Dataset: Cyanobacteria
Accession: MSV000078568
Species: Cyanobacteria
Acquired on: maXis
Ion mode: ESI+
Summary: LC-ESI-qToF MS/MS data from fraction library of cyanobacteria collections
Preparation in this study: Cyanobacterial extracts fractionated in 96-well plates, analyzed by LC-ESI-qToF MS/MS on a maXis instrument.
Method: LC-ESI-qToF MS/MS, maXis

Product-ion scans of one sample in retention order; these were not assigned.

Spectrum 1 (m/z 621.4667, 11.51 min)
mz,intensity
91.9941,86
153.0605,98
207.0935,91
211.0565,190
216.9705,83
224.1297,80
225.0753,76
252.2061,78
281.1286,102
309.1559,110
311.2836,76
340.3413,80
355.2984,90
394.2807,81
407.2792,76
421.2970,134
442.2815,81
477.3673,113
478.3665,129
551.4717,88
578.4034,80
579.2079,85
603.4575,132
605.4626,97
618.4213,88
618.8974,85
619.4367,76
621.4689,999

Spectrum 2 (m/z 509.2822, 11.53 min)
mz,intensity
441.2968,999
442.3004,367
443.3060,34

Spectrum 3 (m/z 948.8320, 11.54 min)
mz,intensity
158.9750,124
226.9519,376
319.2251,80
325.1487,95
357.1617,78
362.9231,102
363.9177,84
441.2950,999
442.2980,213
443.3088,109
460.4137,78
516.2390,95
527.3318,102
529.3828,82
530.5219,87
530.8244,84
530.8569,97
531.5555,91
535.4035,98
536.5826,95
560.2189,102
563.2277,113
568.2424,91
588.2632,82
623.2448,91
656.9142,95
899.5811,82
948.8188,84

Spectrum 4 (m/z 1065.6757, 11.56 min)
mz,intensity
184.8880,100
216.9237,93
226.9511,216
242.9208,93
321.8660,97
371.1776,95
420.8848,100
430.9162,143
441.3002,431
442.3009,137
448.1199,97
457.8337,151
498.9018,95
566.8900,95
579.3040,91
583.8738,112
647.8399,100
649.1856,114
650.4465,106
685.4695,249
996.1616,91
997.6910,999
998.6956,742
999.7004,195
1000.1785,100
1012.6738,158
1017.2597,97
1065.6843,195

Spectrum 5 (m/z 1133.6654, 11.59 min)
mz,intensity
109.9472,109
158.9616,77
226.9502,239
252.8722,75
294.9371,158
369.2778,103
430.9095,69
439.8909,79
441.2927,92
446.8819,71
509.2396,71
524.8272,75
622.4432,88
643.1216,105
687.4766,81
690.4882,79
707.1309,71
713.2490,83
715.8268,85
719.8641,128
775.7611,77
815.5312,71
847.0768,73
997.6950,999
998.7020,302
999.4404,79
999.7171,207
1001.6770,73

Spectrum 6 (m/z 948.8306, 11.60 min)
mz,intensity
158.9666,145
159.9644,94
171.0092,96
226.9481,174
235.1384,86
315.0815,111
321.3020,98
343.2095,86
362.9248,209
430.9074,84
441.2950,999
442.0645,88
442.2963,539
443.3311,104
492.8795,90
503.2296,96
526.4832,98
528.5679,92
529.3461,96
529.3828,92
530.5368,113
530.8297,141
532.8185,86
536.6249,96
552.2108,92
669.4575,88
681.3914,90
718.8768,88

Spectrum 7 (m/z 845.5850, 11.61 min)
mz,intensity
158.9633,96
203.0320,61
226.9518,322
227.9573,56
277.2196,69
294.9434,55
315.1536,81
316.1671,86
335.0139,59
335.2143,85
362.9268,183
369.2014,52
375.7820,76
424.7566,60
426.2123,61
427.2805,999
428.2823,434
429.2802,111
430.9170,214
439.2900,59
441.1945,53
441.2955,732
441.4531,56
442.2994,366
531.3604,51
545.3507,56
843.5975,309
845.5927,91

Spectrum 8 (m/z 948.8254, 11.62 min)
mz,intensity
105.0401,67
226.9519,175
270.9816,69
303.1140,81
315.1541,67
323.1528,80
331.1198,86
362.9235,341
374.2902,67
375.1880,69
399.6715,73
419.3248,89
441.2966,999
441.3559,75
442.3007,425
475.5792,73
520.4174,83
525.5930,89
526.6157,102
527.3225,159
528.2864,72
531.3952,81
562.2186,76
572.1211,80
693.5986,72
770.8903,69
797.4095,70
812.7711,83

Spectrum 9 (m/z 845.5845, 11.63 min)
mz,intensity
171.0095,46
226.9520,151
292.9426,50
294.9437,71
315.1522,142
316.1752,45
335.2172,53
362.9302,119
422.3354,46
425.3267,96
425.3596,53
427.2798,999
428.2869,241
429.2496,74
429.3059,45
430.9148,192
440.6843,50
441.2989,583
442.2978,249
443.2904,61
517.2841,54
531.3719,55
546.3437,46
638.1186,46
807.9958,89
843.5126,52
843.5923,189
845.5803,125

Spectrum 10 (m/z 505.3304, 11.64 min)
mz,intensity
116.1131,32
230.1049,31
231.0661,31
256.2661,97
284.3011,40
340.3539,35
359.2110,36
426.9456,31
433.0294,31
438.4683,36
441.1263,31
441.2963,999
502.3289,30
503.3116,34
503.3946,32

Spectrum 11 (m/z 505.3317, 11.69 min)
mz,intensity
256.2630,92
284.2936,35
315.1552,50
398.0808,33
439.2769,32
440.2735,31
441.2969,999
442.2943,42
455.2429,35
503.3279,31
505.3305,127

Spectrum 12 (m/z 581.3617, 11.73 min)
mz,intensity
158.9649,75
162.9894,36
177.1541,36
226.9476,77
260.1641,52
270.9420,43
286.9641,41
296.3322,48
300.0546,38
305.1443,47
308.2293,36
315.1802,47
375.0875,40
378.9076,43
379.9216,37
441.2960,303
442.3019,506
443.3007,234
444.9649,41
578.3293,99
578.4416,38
578.6162,65
578.8390,38
578.8821,43
579.3469,73
579.6083,58
579.8574,46
581.3624,999

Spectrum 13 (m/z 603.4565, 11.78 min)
mz,intensity
167.0627,86
183.0952,85
185.1116,83
186.2192,123
189.0138,109
299.2760,86
328.7804,85
348.3691,127
382.3505,85
398.9555,85
441.2934,81
442.2876,127
452.8048,86
455.3242,88
489.2846,81
508.5398,81
514.3279,85
535.1596,83
537.3491,99
569.8760,86
588.5048,101
599.8744,134
600.3300,85
600.3718,90
600.8806,138
601.3591,116
601.4421,548
603.4555,999

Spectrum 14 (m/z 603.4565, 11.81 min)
mz,intensity
158.9691,76
182.1940,81
185.1153,66
187.1003,79
261.1250,67
275.2790,44
284.2798,64
291.1933,123
292.1991,64
313.2723,140
314.2799,81
347.2223,57
390.3237,71
394.3971,52
399.1344,83
537.3121,59
538.3553,74
559.3902,69
563.3375,67
569.8854,59
600.3595,78
600.8660,91
601.3996,78
601.4472,177
601.5304,56
603.4556,999

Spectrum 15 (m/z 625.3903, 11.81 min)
mz,intensity
207.1480,106
211.1260,71
215.0894,91
282.3112,69
285.0052,67
314.2693,69
340.3503,71
352.9013,69
357.1919,91
397.2953,72
441.2980,100
442.3029,82
478.5135,65
510.2776,80
520.5746,54
622.3785,76
622.4589,72
622.6587,126
623.3566,136
623.4504,89
623.4842,113
623.6360,54
625.3929,999

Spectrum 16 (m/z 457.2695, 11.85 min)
mz,intensity
144.9909,56
166.1251,49
176.1068,50
184.1310,38
223.9929,58
230.0810,69
300.2067,54
303.3636,38
305.1795,57
315.1523,49
319.2255,42
329.1705,46
330.1318,41
368.3530,69
373.1706,41
384.2837,42
392.0404,41
414.2578,55
420.2604,39
454.2765,49
454.4546,45
454.4906,45
454.5248,45
454.7597,41
455.3142,697
455.5369,56
455.7638,53
457.2722,999

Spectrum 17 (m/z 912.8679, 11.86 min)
mz,intensity
226.9530,106
362.9285,50
441.2968,39
494.5648,999
495.5681,447
496.5690,116
498.9023,38

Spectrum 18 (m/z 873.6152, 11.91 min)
mz,intensity
226.9525,44
315.1555,53
441.2973,311
442.3008,91
443.3086,40
455.3118,391
456.2583,38
456.3150,129
457.2712,999
458.2765,316
459.2719,158

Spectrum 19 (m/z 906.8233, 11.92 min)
mz,intensity
120.1390,56
158.9633,94
226.9518,339
243.9394,72
362.9255,70
419.2244,106
419.3221,56
430.9208,89
441.2907,57
443.2412,54
487.3983,89
488.8786,61
491.4842,57
494.5651,999
495.5641,88
498.4633,63
519.2737,54
582.2060,57
624.2993,63
630.2343,54
631.4991,56
634.8885,169
657.4249,56
702.8265,62
767.4896,75
770.8541,140
904.9985,56
905.1781,65

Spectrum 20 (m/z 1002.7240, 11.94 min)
mz,intensity
226.9515,83
335.2190,116
349.1971,37
362.9234,31
441.2983,86
442.3016,70
583.3657,94
583.8674,34
585.3737,68
685.4656,157
686.4656,165
687.4635,44
700.4483,60
997.6957,236
998.6987,999
999.7028,449
1000.7027,166
1002.7339,96

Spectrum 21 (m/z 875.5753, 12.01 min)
mz,intensity
441.2985,263
442.3010,60
455.3135,263
456.3150,112
457.2720,999
457.9230,41
458.2729,359
459.2705,123
460.2740,31
462.8471,33

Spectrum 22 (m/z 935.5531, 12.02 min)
mz,intensity
226.9507,165
243.0169,44
312.1276,45
441.2949,173
442.2444,44
442.2965,47
503.2269,47
514.3268,86
517.5244,44
520.5734,44
521.2404,64
522.5942,999
523.6039,130
524.2431,43
534.2280,49
550.4581,51
565.2441,53
594.2602,44
609.2548,71
634.8589,51
666.8335,43
702.8561,71
913.0821,45
931.2394,45
931.5865,51
932.5949,60
933.5977,50
935.5454,64

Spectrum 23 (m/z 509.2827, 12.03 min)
mz,intensity
441.2974,999
442.3014,309
443.3060,35
507.3294,37

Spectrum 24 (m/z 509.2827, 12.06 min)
mz,intensity
256.3034,35
441.2973,999
442.3007,350
443.3057,94

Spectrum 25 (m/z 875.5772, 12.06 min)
mz,intensity
441.2978,309
442.3026,187
455.3111,248
456.3141,91
457.2712,999
458.2725,211
459.2700,162
460.2719,77

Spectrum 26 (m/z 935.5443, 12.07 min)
mz,intensity
158.9639,52
226.9529,86
236.2169,49
324.1660,48
441.2940,217
442.2912,103
447.9109,81
474.2125,53
484.7425,48
503.2454,100
513.3260,48
513.3621,54
515.8929,48
516.5103,48
519.2235,65
520.6051,63
522.5969,999
523.6002,187
565.2350,60
578.2549,50
593.2671,59
607.2580,81
608.2695,54
609.2567,60
770.8179,54
800.5464,53
931.5746,54
932.5923,116

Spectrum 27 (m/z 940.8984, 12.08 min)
mz,intensity
226.9527,40
522.5953,999
523.5992,425
524.6026,110

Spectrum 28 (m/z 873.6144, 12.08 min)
mz,intensity
226.9516,57
315.1559,43
441.2965,217
441.3557,32
442.2996,91
455.3107,275
456.3148,110
457.2724,999
458.2747,250
459.2738,71
871.5381,40

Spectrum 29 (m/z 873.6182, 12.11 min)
mz,intensity
226.9506,45
315.1582,49
441.2960,251
442.3011,182
452.5219,34
455.3124,324
456.3150,102
457.2700,999
458.2731,248
459.2733,114
566.8942,34

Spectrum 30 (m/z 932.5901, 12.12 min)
mz,intensity
226.9528,161
227.0087,75
242.9268,71
293.9593,62
326.1908,76
366.2435,62
430.9096,80
441.2977,999
442.2997,875
443.2993,231
508.5905,89
509.2792,119
510.2891,67
514.3057,79
515.8875,104
522.2582,95
534.2487,82
537.4606,65
565.2509,84
593.2823,165
607.2632,74
653.3062,74
729.7625,63
793.8671,75
840.4918,70
885.5243,66
886.5500,71
929.6187,62

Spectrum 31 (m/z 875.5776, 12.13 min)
mz,intensity
315.1608,40
329.1728,34
441.2990,258
442.2993,66
443.3033,36
453.5320,34
455.3118,312
456.3188,101
457.2717,999
458.2751,329
458.3488,45
459.2745,138
460.2737,48
873.6079,33

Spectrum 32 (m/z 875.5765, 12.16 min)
mz,intensity
158.9638,40
226.9558,30
441.2954,245
442.2994,99
455.3140,211
456.3130,110
457.2720,999
458.2748,308
459.2719,76

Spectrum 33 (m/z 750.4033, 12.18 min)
mz,intensity
109.8721,72
131.1606,59
251.0978,80
330.8516,61
331.1884,65
343.2242,59
355.1821,59
362.9366,72
404.9293,65
442.3017,107
474.9368,96
481.8851,67
495.5876,86
695.3556,80
696.3446,61
705.4855,61
709.3736,999
710.3800,551
710.4691,59
711.2546,61
711.3825,639
712.3836,224
713.3878,95
714.7519,59
715.9284,67
746.8538,95
747.4967,81
747.8592,107

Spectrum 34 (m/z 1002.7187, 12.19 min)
mz,intensity
226.9527,183
243.9463,68
320.1968,67
326.2049,70
378.8788,68
430.8974,67
440.7512,65
441.2982,151
466.7823,67
583.3583,113
583.4716,128
585.2981,73
585.3644,116
587.5484,144
589.5579,81
634.3783,70
685.4633,122
686.4656,257
687.4746,92
942.2352,70
997.6851,202
998.6959,999
998.8015,115
999.4446,76
999.6984,801
1000.6953,175
1000.7180,225
1002.7325,150

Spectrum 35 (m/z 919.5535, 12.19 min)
mz,intensity
158.9651,260
226.9501,498
242.9269,168
294.9382,229
325.8742,139
362.9263,304
363.9210,163
430.9063,505
439.2812,151
441.2943,999
442.3076,168
443.3047,192
447.9174,122
452.2415,134
453.9914,124
496.5778,177
497.5695,168
498.8971,156
499.3173,207
500.2950,126
503.3915,168
537.2613,124
662.2922,131
677.9696,129
702.8655,124
787.8450,126
789.9759,195
919.5664,330

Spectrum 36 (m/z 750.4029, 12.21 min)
mz,intensity
165.0441,39
166.0275,39
231.0541,41
326.8811,46
328.8871,39
332.2342,50
333.1687,39
441.2944,46
442.3125,61
475.9003,40
483.3238,39
510.3361,44
552.3931,53
615.3374,41
620.4732,39
631.3985,40
632.4174,39
693.3459,48
709.2177,41
709.3757,999
710.3829,452
711.3785,598
712.3834,132
713.3754,54
746.6619,45
746.8496,88
747.8336,77
748.4088,39

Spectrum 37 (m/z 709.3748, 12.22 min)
mz,intensity
158.9646,379
189.1150,94
193.1602,108
208.0169,108
218.9128,86
226.0200,124
226.9537,999
233.0370,86
290.1934,84
291.1877,80
293.1406,90
293.7066,86
294.1434,94
294.9378,461
301.0036,82
362.9328,94
419.3261,90
438.2767,86
439.2106,82
441.2959,235
442.3155,82
488.8664,84
495.2661,80
507.2830,80
608.4148,80
639.3009,86
678.4381,88
679.5273,94

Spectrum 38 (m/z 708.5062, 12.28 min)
mz,intensity
83.9827,98
153.0621,107
158.9633,217
226.9510,572
237.1418,119
293.1680,101
294.9352,405
295.0967,126
309.1702,101
371.1477,114
439.1971,402
440.2095,117
441.2928,185
495.2646,899
496.2678,254
497.2541,107
551.3264,659
552.3334,377
566.8920,98
599.9412,103
607.3621,121
607.3942,190
608.3927,238
663.4574,606
664.4589,281
665.4517,165
706.4909,160
708.5083,999

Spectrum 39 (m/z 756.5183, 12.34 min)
mz,intensity
158.9657,58
226.9536,137
337.1554,65
341.0958,60
353.1216,60
362.9261,65
542.3571,65
673.8983,82
683.4290,55
685.4319,413
686.4394,72
687.4391,101
689.4907,74
710.3824,67
710.4209,55
710.9282,68
711.3795,683
712.3828,999
713.3828,164
714.3969,145
740.7445,55
753.4111,142
753.5970,59
754.0045,60
754.0656,60
754.4354,130
754.8747,55
756.5270,239

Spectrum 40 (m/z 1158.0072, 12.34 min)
mz,intensity
158.9625,110
190.9010,57
211.0622,74
226.9553,189
227.9527,60
232.8910,81
339.1099,90
350.3890,59
459.2610,60
494.5603,999
495.5687,519
496.5761,93
498.9001,156
499.9124,69
542.7280,57
545.1931,80
578.9297,63
683.1011,60
685.4366,57
686.4451,57
719.4846,55
735.5638,57
742.6906,60
889.6442,65
997.6873,102
1138.1350,65
1152.9905,71
1158.0087,121

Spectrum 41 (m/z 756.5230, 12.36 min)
mz,intensity
242.9363,90
265.9590,85
284.9313,96
294.9394,92
320.1541,83
353.0809,88
393.9500,75
415.7633,83
457.2758,88
582.8016,75
624.8491,79
625.8378,83
685.4420,193
686.4348,226
687.4535,92
691.5242,96
695.3571,85
711.3765,966
712.3802,999
712.5188,99
713.2416,83
713.3924,541
752.3918,123
753.4188,136
753.4678,110
753.6384,129
754.9029,79
756.5262,248

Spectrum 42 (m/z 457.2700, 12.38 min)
mz,intensity
109.9390,72
125.1025,59
226.2537,68
226.9608,50
254.3033,57
255.8992,76
256.9543,65
315.1552,67
329.2537,52
388.8508,73
389.3730,54
391.2055,56
393.2080,59
413.2659,65
414.2759,69
415.1835,68
415.2686,80
437.4483,71
441.2874,54
453.7884,57
454.4968,120
454.7472,52
454.7769,140
455.2184,52
455.2691,267
455.3151,912
455.4910,151
457.2713,999

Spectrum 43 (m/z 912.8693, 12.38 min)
mz,intensity
441.2947,32
494.5663,999
495.5678,368
496.5710,101

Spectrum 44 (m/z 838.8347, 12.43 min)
mz,intensity
158.9617,79
158.9840,88
191.9172,79
226.9518,999
231.1084,91
278.2078,97
294.9357,90
301.1416,86
326.1651,75
338.1430,82
349.2313,79
362.9247,224
427.2951,84
430.9137,351
431.9075,91
441.2944,120
475.3009,77
498.9005,95
527.4423,77
566.6158,86
566.8925,370
630.8735,91
634.8702,235
636.8740,86
702.8662,203
800.3228,79
835.5870,104
835.8862,77

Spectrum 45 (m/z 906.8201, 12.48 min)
mz,intensity
158.9643,77
216.9226,36
226.9521,336
362.9281,101
420.8760,45
427.2998,30
430.9130,70
441.2962,91
442.2968,50
488.4003,33
494.5658,999
498.9032,69
537.2155,56
566.8864,109
581.2159,32
582.2147,35
631.2579,89
632.2698,36
634.8738,162
635.8903,51
702.8647,163
770.8563,184
771.8503,33
838.8334,55
843.6138,36
903.5685,120
904.5760,82

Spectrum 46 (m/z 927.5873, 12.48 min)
mz,intensity
226.9501,54
441.2978,999
442.2997,279
443.3041,95
494.5720,34
508.5807,113
509.2840,102
509.5803,65
510.2827,35
522.6052,40
593.2648,38
653.2966,33
857.6321,31
923.0168,74
